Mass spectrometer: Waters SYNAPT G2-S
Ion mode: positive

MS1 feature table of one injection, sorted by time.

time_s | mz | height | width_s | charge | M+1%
373 | 160.951 | 1.6e2 | 14 | - | -
373 | 156.830 | 1.5e2 | 10 | - | -
373 | 140.941 | 8.8e1 | 6 | - | -
374 | 183.042 | 2.7e2 | 11 | - | -
374 | 508.430 | 1.7e2 | 6 | - | -
374 | 597.450 | 2.2e2 | 9 | - | -
374 | 121.925 | 1.9e2 | 6 | - | -
374 | 144.979 | 1.8e2 | 8 | - | -
375 | 246.765 | 2.0e2 | 17 | - | -
375 | 141.880 | 1.2e2 | 12 | - | -
376 | 194.042 | 5.1e2 | 10 | - | -
376 | 177.888 | 1.9e2 | 11 | - | -
376 | 138.937 | 1.8e2 | 6 | - | -
376 | 172.982 | 1.6e2 | 6 | - | -
376 | 267.796 | 1.5e2 | 7 | - | -
376 | 395.523 | 1.5e2 | 7 | - | -
376 | 130.015 | 1.5e2 | 5 | - | -
376 | 197.823 | 1.2e2 | 8 | - | -
376 | 219.814 | 1.1e2 | 6 | - | -
376 | 87.971 | 7.9e1 | 8 | - | -
378 | 97.924 | 1.5e2 | 11 | - | -
378 | 197.830 | 1.4e2 | 8 | - | -
378 | 790.048 | 1.7e2 | 8 | - | -
378 | 87.910 | 1.3e2 | 6 | - | -
379 | 218.970 | 3.4e2 | 4 | - | -
379 | 151.998 | 2.6e2 | 4 | - | -
379 | 171.033 | 2.2e2 | 30 | - | -
379 | 108.919 | 2.0e2 | 9 | - | -
379 | 234.770 | 1.9e2 | 8 | - | -
379 | 243.789 | 1.4e2 | 7 | - | -
379 | 131.900 | 1.3e2 | 12 | - | -
380 | 371.085 | 5.4e2 | 17 | - | -
380 | 247.796 | 2.8e2 | 13 | - | -
380 | 196.835 | 2.3e2 | 11 | - | -
380 | 261.028 | 2.2e2 | 10 | - | -
380 | 290.745 | 1.7e2 | 13 | - | -
380 | 114.928 | 1.6e2 | 8 | - | -
380 | 101.926 | 1.2e2 | 5 | - | -
381 | 177.059 | 1.9e2 | 15 | - | -
381 | 179.921 | 1.6e2 | 16 | - | -
382 | 623.891 | 5.8e2 | 10 | - | -
382 | 167.852 | 4.9e2 | 18 | - | -
382 | 114.922 | 2.9e2 | 8 | - | -
382 | 140.014 | 1.9e2 | 21 | - | -
382 | 331.714 | 1.5e2 | 8 | - | -
383 | 173.013 | 4.1e2 | 29 | - | -
383 | 371.079 | 3.8e2 | 8 | - | -
383 | 347.937 | 3.6e2 | 19 | - | -
383 | 116.931 | 2.6e2 | 40 | - | -
383 | 223.819 | 2.4e2 | 6 | - | -
383 | 616.410 | 2.2e2 | 9 | - | -
383 | 413.103 | 1.8e2 | 8 | - | -
383 | 178.997 | 1.5e2 | 8 | - | -
384 | 279.988 | 6.0e2 | 31 | - | -
384 | 214.029 | 2.9e2 | 9 | - | -
384 | 138.918 | 2.6e2 | 23 | - | -
384 | 144.979 | 1.8e2 | 11 | - | -
384 | 142.905 | 1.6e2 | 9 | - | -
385 | 187.851 | 2.3e2 | 6 | - | -
385 | 357.704 | 1.3e2 | 10 | - | -
385 | 197.834 | 1.1e2 | 8 | - | -
386 | 230.800 | 4.3e2 | 14 | - | -
386 | 217.046 | 3.1e2 | 9 | - | -
386 | 231.009 | 2.9e2 | 13 | - | -
386 | 172.045 | 1.3e2 | 11 | - | -
387 | 257.000 | 3.7e2 | 16 | - | -
387 | 393.057 | 3.5e2 | 15 | - | -
387 | 388.105 | 3.1e2 | 18 | - | -
387 | 409.026 | 2.2e2 | 6 | - | -
387 | 416.125 | 2.1e2 | 5 | - | -
387 | 118.041 | 1.7e2 | 23 | - | -
387 | 149.849 | 1.5e2 | 21 | - | -
388 | 258.787 | 3.3e2 | 7 | - | -
388 | 114.925 | 2.9e2 | 11 | - | -
388 | 247.798 | 2.3e2 | 20 | - | -
390 | 181.915 | 2.8e2 | 7 | - | -
390 | 225.823 | 2.4e2 | 8 | - | -
390 | 303.767 | 1.4e2 | 9 | - | -
392 | 184.815 | 2.3e2 | 13 | - | -
392 | 183.027 | 1.7e2 | 14 | - | -
392 | 234.771 | 1.6e2 | 8 | - | -
392 | 192.865 | 1.4e2 | 5 | - | -
392 | 139.910 | 1.0e2 | 9 | - | -
393 | 415.093 | 4.1e2 | 5 | - | -
393 | 790.037 | 2.5e2 | 19 | - | -
393 | 150.070 | 1.6e2 | 8 | - | -
394 | 275.781 | 3.1e2 | 4 | - | -
394 | 262.759 | 2.5e2 | 9 | - | -
394 | 138.911 | 1.7e2 | 10 | - | -
394 | 687.882 | 1.7e2 | 8 | - | -
394 | 156.021 | 1.0e2 | 5 | - | -
395 | 201.809 | 3.0e2 | 28 | - | -
395 | 151.863 | 1.9e2 | 12 | - | -
395 | 243.790 | 1.8e2 | 7 | - | -
395 | 157.022 | 4.0e2 | 4 | - | -
395 | 214.832 | 3.1e2 | 4 | - | -
395 | 128.922 | 2.0e2 | 25 | - | -
395 | 191.069 | 1.8e2 | 6 | - | -
396 | 413.107 | 3.6e2 | 10 | - | -
396 | 155.982 | 2.8e2 | 6 | - | -
396 | 247.794 | 2.7e2 | 13 | - | -
396 | 158.996 | 1.6e2 | 16 | - | -
397 | 442.866 | 3.9e2 | 13 | - | -
398 | 103.969 | 6.2e2 | 31 | - | -
398 | 370.895 | 5.4e2 | 16 | - | -
398 | 140.906 | 3.0e2 | 17 | - | -
398 | 144.025 | 2.1e2 | 11 | - | -
398 | 87.911 | 1.6e2 | 19 | - | -
398 | 131.880 | 1.4e2 | 8 | - | -
398 | 453.036 | 1.3e2 | 9 | - | -
399 | 276.989 | 5.5e2 | 22 | - | -
399 | 236.847 | 5.1e2 | 6 | - | -
399 | 213.807 | 2.6e2 | 12 | - | -
399 | 186.883 | 1.6e2 | 26 | - | -
399 | 219.812 | 1.4e2 | 22 | - | -
399 | 217.045 | 1.3e2 | 6 | - | -
400 | 101.974 | 6.4e2 | 12 | - | -
400 | 432.112 | 5.5e2 | 13 | - | -
400 | 605.043 | 1.8e2 | 11 | - | -
400 | 245.043 | 1.2e2 | 9 | - | -
400 | 172.910 | 1.2e2 | 8 | - | -
402 | 115.920 | 4.5e2 | 32 | - | -
402 | 687.891 | 4.1e2 | 18 | - | -
402 | 103.915 | 1.3e2 | 7 | - | -
403 | 217.775 | 3.3e2 | 8 | - | -
403 | 437.066 | 2.9e2 | 14 | - | -
403 | 148.966 | 2.7e2 | 20 | - | -
403 | 97.924 | 2.5e2 | 21 | - | -
404 | 258.786 | 4.8e2 | 8 | - | -
404 | 261.030 | 2.5e2 | 12 | - | -
404 | 160.950 | 1.4e2 | 12 | - | -
405 | 188.865 | 1.8e2 | 9 | - | -
405 | 124.908 | 1.7e2 | 9 | - | -
405 | 98.946 | 1.5e2 | 14 | - | -
406 | 218.969 | 3.2e2 | 6 | - | -
406 | 99.931 | 2.6e2 | 27 | - | -
406 | 476.122 | 6.5e2 | 15 | - | -
406 | 262.756 | 2.4e2 | 5 | - | -
407 | 300.959 | 2.8e2 | 21 | - | -
407 | 183.043 | 2.4e2 | 13 | - | -
407 | 279.756 | 2.0e2 | 8 | - | -
408 | 125.938 | 2.8e2 | 13 | - | -
409 | 184.813 | 3.7e2 | 12 | - | -
409 | 640.114 | 3.7e2 | 6 | - | -
410 | 94.929 | 3.6e2 | 11 | - | -
410 | 137.911 | 3.2e2 | 7 | - | -
410 | 459.104 | 2.8e2 | 10 | - | -
411 | 241.790 | 4.5e2 | 13 | - | -
411 | 167.852 | 6.6e2 | 19 | - | -
411 | 442.861 | 3.3e2 | 17 | - | -
411 | 108.919 | 2.4e2 | 3 | - | -
411 | 542.865 | 1.9e2 | 3 | - | -
412 | 506.258 | 4.3e2 | 5 | - | -
412 | 199.017 | 2.5e2 | 11 | - | -
413 | 247.796 | 2.7e2 | 4 | - | -
415 | 258.787 | 3.3e2 | 6 | - | -
416 | 214.835 | 3.6e2 | 7 | - | -
417 | 681.356 | 5.1e2 | 4 | - | -
417 | 653.748 | 5.8e2 | 3 | - | -
419 | 141.929 | 3.9e2 | 8 | - | -
425 | 442.867 | 6.2e2 | 13 | - | -
688 | 623.316 | 5.2e2 | 63 | - | -
694 | 117.960 | 5.5e2 | 41 | - | -
700 | 285.093 | 5.9e2 | 41 | - | -
702 | 342.309 | 6.0e2 | 67 | - | -
702 | 177.127 | 4.7e2 | 12 | - | -
705 | 228.269 | 3.0e2 | 53 | - | -
707 | 565.354 | 5.5e2 | 16 | - | -
707 | 241.216 | 4.9e2 | 14 | - | -
707 | 508.301 | 4.9e2 | 10 | - | -
707 | 479.271 | 4.6e2 | 19 | - | -
707 | 543.336 | 4.2e2 | 10 | - | -
709 | 477.300 | 6.3e2 | 13 | - | -
709 | 577.203 | 4.8e2 | 26 | - | -
709 | 799.557 | 4.3e2 | 22 | - | -
709 | 499.311 | 4.3e2 | 14 | - | -
709 | 659.538 | 4.0e2 | 25 | - | -
711 | 388.212 | 6.6e2 | 18 | - | -
711 | 165.991 | 5.3e2 | 32 | - | -
711 | 832.509 | 4.6e2 | 14 | - | -
711 | 467.227 | 4.0e2 | 26 | - | -
713 | 219.174 | 4.5e2 | 26 | - | -
715 | 276.054 | 6.1e2 | 22 | - | -
715 | 225.113 | 5.7e2 | 36 | - | -
718 | 121.028 | 6.5e2 | 22 | - | -
718 | 199.073 | 6.2e2 | 22 | - | -
718 | 118.066 | 5.9e2 | 55 | - | -
718 | 269.207 | 5.1e2 | 13 | - | -
718 | 358.201 | 4.1e2 | 19 | - | -
718 | 427.305 | 3.6e2 | 26 | - | -
718 | 101.964 | 3.5e2 | 17 | - | -
718 | 100.510 | 3.1e2 | 26 | - | -
720 | 177.091 | 6.0e2 | 20 | - | -
720 | 90.508 | 5.3e2 | 26 | - | -
722 | 361.235 | 4.4e2 | 8 | - | -
722 | 665.514 | 4.4e2 | 24 | - | -
722 | 271.153 | 4.3e2 | 24 | - | -
722 | 140.994 | 3.2e2 | 17 | - | -
722 | 773.590 | 2.4e2 | 16 | - | -
724 | 732.496 | 6.0e2 | 11 | - | -
724 | 817.572 | 5.8e2 | 17 | - | -
724 | 969.639 | 5.2e2 | 18 | - | -
724 | 151.097 | 4.5e2 | 22 | - | -
724 | 126.960 | 4.3e2 | 43 | - | -
724 | 629.533 | 3.8e2 | 15 | - | -
724 | 273.167 | 3.8e2 | 15 | - | -
724 | 109.101 | 3.4e2 | 45 | - | -
726 | 182.962 | 5.4e2 | 45 | - | -
726 | 255.231 | 3.9e2 | 28 | - | -
726 | 674.582 | 3.5e2 | 15 | - | -
729 | 477.357 | 2.4e2 | 18 | - | -
731 | 277.216 | 5.0e2 | 40 | - | -
731 | 237.222 | 3.6e2 | 38 | - | -
731 | 209.191 | 3.1e2 | 20 | - | -
733 | 973.668 | 4.4e2 | 15 | - | -
733 | 955.689 | 4.4e2 | 11 | 1 | 65
733 | 191.143 | 4.3e2 | 24 | - | -
733 | 663.447 | 4.0e2 | 32 | - | -
733 | 831.579 | 3.8e2 | 11 | - | -
733 | 147.116 | 2.5e2 | 17 | - | -
735 | 634.491 | 5.6e2 | 30 | - | -
735 | 815.541 | 4.2e2 | 24 | - | -
737 | 801.568 | 6.5e2 | 10 | 1 | 65
737 | 102.955 | 3.3e2 | 32 | - | -
737 | 703.509 | 2.9e2 | 15 | - | -
739 | 613.059 | 6.5e2 | 29 | - | -
739 | 979.658 | 6.5e2 | 17 | - | -
739 | 597.083 | 5.7e2 | 21 | - | -
739 | 818.574 | 3.4e2 | 25 | - | -
743 | 810.556 | 6.6e2 | 21 | - | -
743 | 853.620 | 5.8e2 | 29 | - | -
743 | 285.095 | 5.3e2 | 36 | - | -
743 | 138.103 | 4.7e2 | 26 | - | -
745 | 673.479 | 3.6e2 | 32 | - | -
745 | 165.991 | 3.3e2 | 11 | - | -
745 | 854.585 | 3.2e2 | 13 | - | -
747 | 958.690 | 5.9e2 | 15 | - | -
747 | 482.368 | 5.7e2 | 35 | - | -
747 | 957.647 | 3.7e2 | 15 | - | -
747 | 427.281 | 3.6e2 | 27 | - | -
747 | 519.405 | 2.8e2 | 21 | - | -
749 | 283.225 | 6.3e2 | 11 | - | -
749 | 678.475 | 6.1e2 | 25 | - | -
749 | 265.252 | 5.7e2 | 29 | - | -
749 | 787.605 | 3.6e2 | 17 | - | -
749 | 531.406 | 3.5e2 | 19 | - | -
751 | 871.589 | 5.5e2 | 23 | - | -
751 | 255.211 | 5.4e2 | 27 | - | -
751 | 785.579 | 5.3e2 | 19 | - | -
751 | 787.592 | 4.9e2 | 29 | - | -
753 | 264.269 | 6.4e2 | 25 | - | -
753 | 546.394 | 6.3e2 | 28 | - | -
753 | 642.530 | 5.9e2 | 31 | - | -
753 | 619.527 | 5.7e2 | 41 | - | -
753 | 789.583 | 5.5e2 | 19 | - | -
753 | 635.459 | 5.1e2 | 21 | - | -
753 | 291.231 | 3.8e2 | 27 | - | -
756 | 629.535 | 6.0e2 | 15 | - | -
756 | 502.372 | 4.0e2 | 19 | - | -
756 | 441.320 | 3.6e2 | 17 | - | -
758 | 852.622 | 6.2e2 | 38 | - | -
758 | 457.273 | 5.9e2 | 19 | - | -
758 | 815.570 | 5.6e2 | 19 | - | -
758 | 576.507 | 5.5e2 | 31 | - | -
758 | 117.960 | 4.9e2 | 17 | - | -
758 | 853.550 | 4.3e2 | 15 | - | -
760 | 670.612 | 6.7e2 | 16 | - | -
760 | 868.575 | 6.0e2 | 19 | - | -
760 | 177.115 | 5.9e2 | 27 | - | -
760 | 165.991 | 5.8e2 | 31 | - | -
760 | 961.682 | 4.7e2 | 14 | - | -
760 | 786.538 | 4.3e2 | 13 | - | -
760 | 770.567 | 4.2e2 | 12 | - | -
762 | 828.600 | 5.1e2 | 27 | - | -
762 | 293.211 | 4.8e2 | 34 | - | -
762 | 829.615 | 4.8e2 | 19 | - | -
762 | 960.747 | 3.6e2 | 15 | - | -
764 | 951.633 | 6.6e2 | 27 | - | -
764 | 381.261 | 6.0e2 | 46 | - | -
764 | 923.692 | 4.6e2 | 31 | - | -
764 | 781.555 | 3.9e2 | 25 | - | -
767 | 794.610 | 6.3e2 | 12 | - | -
767 | 954.719 | 6.0e2 | 25 | - | -
767 | 88.004 | 5.7e2 | 19 | - | -
767 | 614.485 | 5.5e2 | 10 | - | -
767 | 651.443 | 5.4e2 | 45 | - | -
767 | 813.624 | 4.7e2 | 25 | - | -
767 | 838.586 | 4.4e2 | 16 | - | -
767 | 273.221 | 4.4e2 | 38 | - | -
767 | 883.605 | 4.4e2 | 18 | - | -
769 | 804.543 | 6.0e2 | 16 | - | -
769 | 817.610 | 5.8e2 | 38 | - | -
769 | 739.597 | 5.4e2 | 42 | - | -
769 | 917.679 | 4.9e2 | 16 | - | -
769 | 114.103 | 4.9e2 | 58 | - | -
769 | 102.954 | 4.3e2 | 27 | - | -
769 | 744.581 | 3.7e2 | 14 | - | -
772 | 786.590 | 6.4e2 | 35 | - | -
772 | 631.565 | 6.0e2 | 18 | - | -
772 | 688.513 | 6.0e2 | 14 | - | -
772 | 126.960 | 5.9e2 | 25 | - | -
772 | 936.660 | 4.8e2 | 31 | - | -
772 | 797.530 | 4.3e2 | 14 | - | -
774 | 495.439 | 6.0e2 | 29 | - | -
774 | 826.589 | 5.8e2 | 17 | - | -
774 | 751.528 | 5.3e2 | 17 | - | -
776 | 439.378 | 5.0e2 | 50 | - | -
776 | 843.557 | 5.0e2 | 35 | - | -
778 | 457.272 | 6.2e2 | 33 | - | -
778 | 818.618 | 5.9e2 | 14 | - | -
778 | 228.269 | 5.4e2 | 14 | - | -
778 | 730.532 | 4.8e2 | 27 | - | -
781 | 689.508 | 5.7e2 | 16 | - | -
781 | 761.564 | 5.6e2 | 27 | - | -
781 | 885.584 | 5.6e2 | 23 | - | -
781 | 505.389 | 5.6e2 | 22 | - | -
781 | 545.382 | 5.2e2 | 31 | - | -
781 | 819.558 | 5.1e2 | 16 | - | -
781 | 735.508 | 4.9e2 | 21 | - | -
783 | 869.648 | 5.6e2 | 14 | - | -
783 | 731.544 | 4.6e2 | 21 | - | -
783 | 830.621 | 4.6e2 | 25 | - | -
785 | 152.118 | 6.4e2 | 42 | - | -
785 | 806.563 | 6.1e2 | 20 | - | -
785 | 491.373 | 5.9e2 | 39 | - | -
785 | 191.129 | 4.9e2 | 20 | - | -
787 | 836.656 | 6.7e2 | 27 | - | -
787 | 927.657 | 6.6e2 | 21 | - | -
787 | 519.333 | 6.3e2 | 14 | - | -
787 | 182.961 | 5.8e2 | 29 | - | -
787 | 937.740 | 5.2e2 | 22 | - | -
787 | 854.619 | 5.1e2 | 18 | - | -
789 | 879.670 | 6.3e2 | 18 | - | -
789 | 663.493 | 6.1e2 | 27 | - | -
789 | 955.728 | 5.4e2 | 39 | - | -
789 | 606.469 | 5.2e2 | 27 | - | -
789 | 1019.668 | 4.9e2 | 16 | - | -
789 | 819.599 | 4.7e2 | 19 | - | -
791 | 912.658 | 6.6e2 | 16 | - | -
791 | 327.230 | 5.7e2 | 29 | - | -
791 | 870.599 | 5.4e2 | 41 | - | -
791 | 139.098 | 5.4e2 | 10 | - | -
795 | 855.666 | 6.5e2 | 19 | - | -
795 | 995.713 | 5.9e2 | 23 | - | -
795 | 355.282 | 5.9e2 | 31 | - | -
795 | 956.650 | 5.8e2 | 19 | - | -
795 | 505.352 | 5.2e2 | 18 | - | -
797 | 860.613 | 5.5e2 | 18 | - | -
799 | 915.631 | 6.3e2 | 20 | - | -
799 | 600.480 | 6.2e2 | 45 | - | -
799 | 982.695 | 6.1e2 | 41 | - | -
799 | 665.518 | 6.1e2 | 31 | - | -
799 | 861.624 | 5.5e2 | 12 | - | -
799 | 942.676 | 5.3e2 | 23 | - | -
799 | 813.618 | 4.8e2 | 14 | - | -
799 | 882.686 | 4.6e2 | 31 | - | -
801 | 646.548 | 6.3e2 | 31 | - | -
801 | 881.601 | 5.7e2 | 16 | - | -
801 | 701.477 | 5.2e2 | 19 | - | -
803 | 826.587 | 5.7e2 | 29 | - | -
803 | 188.092 | 5.3e2 | 25 | - | -
805 | 822.642 | 5.5e2 | 16 | - | -
808 | 909.714 | 6.5e2 | 16 | - | -
810 | 789.544 | 6.5e2 | 16 | - | -
810 | 960.678 | 5.6e2 | 21 | - | -
810 | 749.535 | 4.5e2 | 25 | - | -
812 | 801.530 | 6.4e2 | 52 | - | -
814 | 797.629 | 6.2e2 | 19 | - | -
814 | 759.525 | 6.1e2 | 23 | - | -
814 | 760.522 | 6.0e2 | 35 | - | -
814 | 759.544 | 6.0e2 | 20 | - | -
814 | 728.591 | 5.6e2 | 19 | - | -
814 | 925.682 | 5.6e2 | 37 | - | -
814 | 913.618 | 5.5e2 | 25 | - | -
814 | 97.076 | 5.4e2 | 20 | - | -
816 | 901.617 | 6.6e2 | 25 | - | -
816 | 1007.698 | 5.4e2 | 18 | - | -
816 | 746.564 | 5.1e2 | 14 | - | -
820 | 789.614 | 6.6e2 | 16 | - | -
820 | 792.547 | 6.5e2 | 25 | - | -
820 | 123.092 | 5.8e2 | 31 | - | -
820 | 722.550 | 4.9e2 | 14 | - | -
822 | 952.655 | 6.6e2 | 14 | - | -
824 | 719.526 | 6.5e2 | 14 | - | -
824 | 949.714 | 6.0e2 | 50 | - | -
824 | 995.713 | 5.9e2 | 22 | - | -
824 | 625.631 | 5.7e2 | 56 | - | -
826 | 600.484 | 6.4e2 | 16 | - | -
826 | 685.503 | 5.8e2 | 18 | - | -
826 | 636.491 | 5.4e2 | 8 | - | -
828 | 776.602 | 5.5e2 | 16 | - | -
830 | 978.781 | 5.8e2 | 18 | - | -
830 | 770.565 | 5.7e2 | 21 | - | -
830 | 902.706 | 5.2e2 | 33 | - | -
836 | 523.471 | 6.4e2 | 23 | - | -
836 | 944.692 | 6.4e2 | 24 | - | -
836 | 701.531 | 6.4e2 | 20 | - | -
836 | 646.609 | 6.0e2 | 29 | - | -
836 | 781.557 | 5.8e2 | 14 | - | -
838 | 823.555 | 6.4e2 | 14 | - | -
840 | 961.754 | 6.0e2 | 31 | - | -
840 | 800.608 | 5.9e2 | 10 | - | -
844 | 854.616 | 6.5e2 | 18 | - | -
844 | 465.357 | 6.3e2 | 41 | - | -
844 | 686.584 | 6.2e2 | 37 | - | -
849 | 671.557 | 6.4e2 | 18 | - | -
849 | 847.607 | 5.8e2 | 20 | - | -
851 | 787.606 | 6.6e2 | 12 | - | -
851 | 760.513 | 6.5e2 | 14 | - | -
853 | 103.956 | 5.5e2 | 8 | - | -
855 | 649.446 | 5.9e2 | 16 | - | -
